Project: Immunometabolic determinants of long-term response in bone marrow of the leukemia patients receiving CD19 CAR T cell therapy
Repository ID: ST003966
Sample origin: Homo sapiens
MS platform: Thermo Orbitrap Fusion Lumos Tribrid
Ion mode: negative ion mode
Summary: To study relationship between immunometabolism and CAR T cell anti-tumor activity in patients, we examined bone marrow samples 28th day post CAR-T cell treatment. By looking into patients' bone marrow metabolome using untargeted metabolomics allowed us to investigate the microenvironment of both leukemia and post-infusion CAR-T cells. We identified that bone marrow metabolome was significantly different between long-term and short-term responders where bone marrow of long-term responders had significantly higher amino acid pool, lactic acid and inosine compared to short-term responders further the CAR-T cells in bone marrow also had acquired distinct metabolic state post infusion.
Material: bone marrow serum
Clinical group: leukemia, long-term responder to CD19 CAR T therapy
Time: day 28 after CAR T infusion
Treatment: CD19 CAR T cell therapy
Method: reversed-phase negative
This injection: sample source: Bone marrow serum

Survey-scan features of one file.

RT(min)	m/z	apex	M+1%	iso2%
8.29	289.075	4.0e5	-	-
8.29	407.281	2.6e5	-	-
8.30	180.989	8.0e5	-	-
8.30	623.344	3.7e5	-	-
8.30	558.274	2.6e5	-	-
8.31	578.265	8.1e5	-	-
8.31	244.985	6.2e5	-	-
8.31	596.239	4.1e5	-	-
8.31	185.003	3.8e5	-	-
8.31	283.021	3.3e5	-	-
8.31	457.172	3.2e5	-	-
8.31	802.475	3.0e5	-	-
8.31	581.241	2.5e5	-	-
8.32	506.266	1.0e6	-	-
8.32	484.284	8.9e5	-	-
8.32	584.282	8.8e5	-	-
8.32	977.578	8.5e5	62	-
8.32	556.240	5.0e5	-	-
8.32	508.263	3.2e5	-	-
8.32	377.044	2.5e5	-	-
8.33	523.316	3.8e5	-	-
8.33	431.229	3.5e5	-	-
8.33	603.230	2.8e5	-	-
8.34	327.099	1.1e6	-	-
8.34	223.000	9.9e5	-	-
8.34	514.285	5.2e5	-	-
8.35	469.172	1.0e6	-	-
8.35	174.999	6.5e5	-	-
8.35	363.028	5.5e5	-	-
8.35	553.089	3.8e5	-	-
8.35	612.216	3.8e5	-	-
8.35	672.306	3.8e5	-	-
8.35	521.027	2.3e5	-	-
8.36	261.074	9.9e5	-	-
8.36	509.239	6.7e5	-	-
8.36	628.189	6.2e5	47	43
8.36	618.233	5.3e5	39	-
8.36	384.015	4.6e5	-	-
8.36	248.998	3.8e5	-	-
8.36	673.186	2.7e5	-	-
8.36	142.993	2.7e5	-	-
8.36	132.066	2.7e5	-	-
8.36	566.220	2.4e5	-	-
8.36	553.033	2.3e5	-	-
8.37	583.312	1.0e6	-	-
8.37	771.417	5.3e5	-	-
8.37	771.288	5.0e5	60	-
8.37	164.997	4.4e5	-	-
8.37	263.628	4.1e5	-	-
8.37	1023.596	3.6e5	50	-
8.37	1049.611	3.5e5	42	-
8.37	327.027	2.8e5	-	-
8.37	539.756	2.7e5	-	-
8.37	726.277	2.6e5	-	-
8.37	259.020	2.1e5	-	-
8.38	471.187	4.4e5	-	-
8.38	792.899	2.3e5	-	-
8.39	393.265	1.4e6	-	-
8.39	510.231	9.2e5	-	-
8.40	241.145	1.1e6	-	-
8.40	225.060	2.1e5	-	-
8.41	313.120	9.6e5	-	-
8.41	417.214	6.3e5	-	-
8.41	561.232	3.3e5	-	-
8.41	295.021	2.9e5	-	-
8.41	465.250	2.2e5	-	-
8.41	225.897	2.0e5	-	-
8.41	357.101	2.0e5	-	-
8.42	218.988	1.1e6	-	-
8.42	238.995	1.0e6	-	-
8.42	260.997	7.5e5	-	-
8.42	387.185	5.8e5	-	-
8.42	510.732	5.3e5	41	-
8.42	604.263	2.4e5	-	-
8.43	609.314	9.3e5	-	-
8.43	344.157	4.7e5	35	-
8.43	393.000	4.1e5	-	-
8.43	539.017	2.0e5	-	-
8.44	470.258	1.1e6	30	-
8.44	255.006	6.0e5	-	-
8.44	455.229	5.0e5	-	-
8.45	464.004	1.3e6	-	-
8.45	200.998	2.5e5	-	-
8.45	267.026	2.2e5	-	-
8.45	179.013	2.1e5	-	-
8.45	129.936	2.1e5	-	-
8.46	329.151	1.4e6	-	-
8.46	716.266	5.4e5	-	-
8.47	469.172	1.4e6	-	-
8.47	268.985	7.6e5	-	-
8.47	606.329	5.8e5	-	-
8.47	165.056	4.8e5	-	-
8.47	739.391	3.5e5	-	-
8.47	234.983	2.1e5	-	-
8.48	376.013	5.6e5	-	-
8.48	369.192	4.9e5	-	-
8.48	341.068	3.9e5	-	-
8.48	192.929	2.8e5	-	-
8.48	331.039	2.3e5	-	-
8.48	227.013	2.2e5	-	-
